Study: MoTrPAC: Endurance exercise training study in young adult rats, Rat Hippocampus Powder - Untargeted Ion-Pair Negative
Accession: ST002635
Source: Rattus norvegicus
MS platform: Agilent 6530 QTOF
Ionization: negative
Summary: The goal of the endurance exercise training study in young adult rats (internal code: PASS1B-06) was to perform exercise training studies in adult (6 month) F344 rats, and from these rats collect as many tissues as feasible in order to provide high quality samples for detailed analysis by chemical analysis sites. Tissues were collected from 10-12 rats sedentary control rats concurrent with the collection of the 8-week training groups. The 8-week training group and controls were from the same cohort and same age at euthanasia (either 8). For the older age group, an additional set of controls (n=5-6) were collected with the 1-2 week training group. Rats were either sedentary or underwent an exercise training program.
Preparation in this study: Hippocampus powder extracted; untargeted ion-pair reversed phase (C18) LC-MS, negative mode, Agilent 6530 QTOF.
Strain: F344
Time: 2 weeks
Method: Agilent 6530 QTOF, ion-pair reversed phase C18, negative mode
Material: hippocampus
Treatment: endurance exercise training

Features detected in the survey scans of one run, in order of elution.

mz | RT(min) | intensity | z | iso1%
638.962 | 0.14 | 1.4e3 | - | -
698.927 | 0.17 | 1.0e3 | - | -
732.930 | 0.19 | 1.2e3 | - | -
610.908 | 0.22 | 1.6e3 | - | -
119.036 | 0.27 | 1.1e3 | - | -
616.917 | 0.30 | 1.4e3 | - | -
310.202 | 0.32 | 3.7e3 | 1 | 20
398.981 | 0.32 | 1.3e3 | - | -
127.002 | 0.32 | 1.2e3 | - | -
694.913 | 0.32 | 1.1e3 | - | -
530.920 | 0.37 | 1.2e3 | - | -
730.929 | 0.39 | 1.0e3 | - | -
540.972 | 0.40 | 1.6e3 | - | -
594.931 | 0.40 | 1.1e3 | - | -
622.969 | 0.42 | 1.1e3 | - | -
236.971 | 0.42 | 1.1e3 | - | -
596.959 | 0.44 | 1.5e3 | - | -
632.885 | 0.47 | 1.1e3 | - | -
700.924 | 0.47 | 1.0e3 | - | -
638.971 | 0.50 | 1.2e3 | - | -
450.921 | 0.50 | 1.1e3 | - | -
474.967 | 0.52 | 1.8e3 | - | -
616.930 | 0.52 | 1.7e3 | - | -
476.965 | 0.57 | 1.1e3 | - | -
698.935 | 0.59 | 1.4e3 | - | -
594.939 | 0.59 | 1.0e3 | - | -
574.950 | 0.64 | 1.5e3 | - | -
582.953 | 0.64 | 1.0e3 | - | -
640.953 | 0.65 | 1.4e3 | - | -
622.972 | 0.67 | 1.4e3 | - | -
440.969 | 0.67 | 1.1e3 | - | -
618.917 | 0.68 | 1.3e3 | - | -
616.926 | 0.72 | 1.5e3 | - | -
700.921 | 0.72 | 1.0e3 | - | -
698.937 | 0.73 | 1.1e3 | - | -
610.906 | 0.73 | 1.1e3 | - | -
708.880 | 0.75 | 1.0e3 | - | -
656.965 | 0.75 | 1.0e3 | - | -
616.918 | 0.92 | 1.7e3 | - | -
658.939 | 0.92 | 1.0e3 | - | -
574.959 | 0.97 | 1.5e3 | - | -
898.948 | 1.00 | 3.2e3 | - | -
726.982 | 1.00 | 3.1e3 | - | -
954.954 | 1.03 | 4.2e3 | - | -
1050.940 | 1.03 | 4.1e3 | - | -
968.933 | 1.03 | 3.9e3 | - | -
774.962 | 1.03 | 3.3e3 | - | -
592.972 | 1.03 | 3.2e3 | - | -
1150.924 | 1.03 | 2.5e3 | - | -
956.958 | 1.03 | 2.3e3 | - | -
870.945 | 1.08 | 4.4e3 | - | -
782.983 | 1.08 | 3.6e3 | - | -
1052.938 | 1.08 | 3.4e3 | - | -
788.939 | 1.08 | 2.4e3 | - | -
1051.944 | 1.08 | 2.3e3 | - | -
773.964 | 1.08 | 2.0e3 | - | -
1188.443 | 1.08 | 1.9e3 | 1 | 118
618.967 | 1.10 | 4.7e3 | - | -
1146.950 | 1.10 | 4.0e3 | 1 | 98
1195.939 | 1.10 | 3.4e3 | 2 | 93
1132.417 | 1.10 | 2.6e3 | - | -
1155.439 | 1.10 | 2.6e3 | - | -
748.898 | 1.10 | 2.5e3 | - | -
967.962 | 1.10 | 2.4e3 | - | -
306.047 | 1.10 | 1.9e3 | - | -
1162.929 | 1.12 | 4.8e3 | 2 | 81
254.984 | 1.12 | 4.6e3 | - | -
942.863 | 1.12 | 4.6e3 | - | -
1137.900 | 1.12 | 4.5e3 | - | -
1172.419 | 1.12 | 4.5e3 | 1 | 65
1139.895 | 1.12 | 4.4e3 | - | -
1129.917 | 1.12 | 4.4e3 | 2 | 71
1178.906 | 1.12 | 4.4e3 | - | -
1031.931 | 1.12 | 4.3e3 | 2 | 73
1080.921 | 1.12 | 4.3e3 | 2 | 70
1123.983 | 1.12 | 4.3e3 | 1 | 104
1123.427 | 1.12 | 4.2e3 | 2 | 112
1064.942 | 1.12 | 3.9e3 | - | -
1180.411 | 1.12 | 3.9e3 | 2 | 128
159.000 | 1.12 | 3.9e3 | - | -
982.938 | 1.12 | 3.8e3 | 1 | 86
1048.903 | 1.12 | 3.8e3 | 1 | 74
1073.438 | 1.12 | 3.7e3 | 1 | 90
1107.944 | 1.12 | 3.6e3 | - | -
1039.916 | 1.12 | 3.6e3 | - | -
1097.957 | 1.12 | 3.5e3 | - | -
1025.439 | 1.12 | 3.4e3 | - | -
1038.850 | 1.12 | 3.3e3 | - | -
1114.438 | 1.12 | 3.3e3 | - | -
1156.440 | 1.12 | 3.1e3 | - | -
992.425 | 1.12 | 3.0e3 | - | -
950.918 | 1.12 | 3.0e3 | - | -
684.003 | 1.12 | 2.9e3 | - | -
1147.881 | 1.12 | 2.8e3 | - | -
1047.904 | 1.12 | 2.8e3 | - | -
1048.960 | 1.12 | 2.8e3 | - | -
1089.407 | 1.12 | 2.7e3 | - | -
1040.842 | 1.12 | 2.7e3 | - | -
998.908 | 1.12 | 2.6e3 | - | -
1096.903 | 1.12 | 2.6e3 | - | -
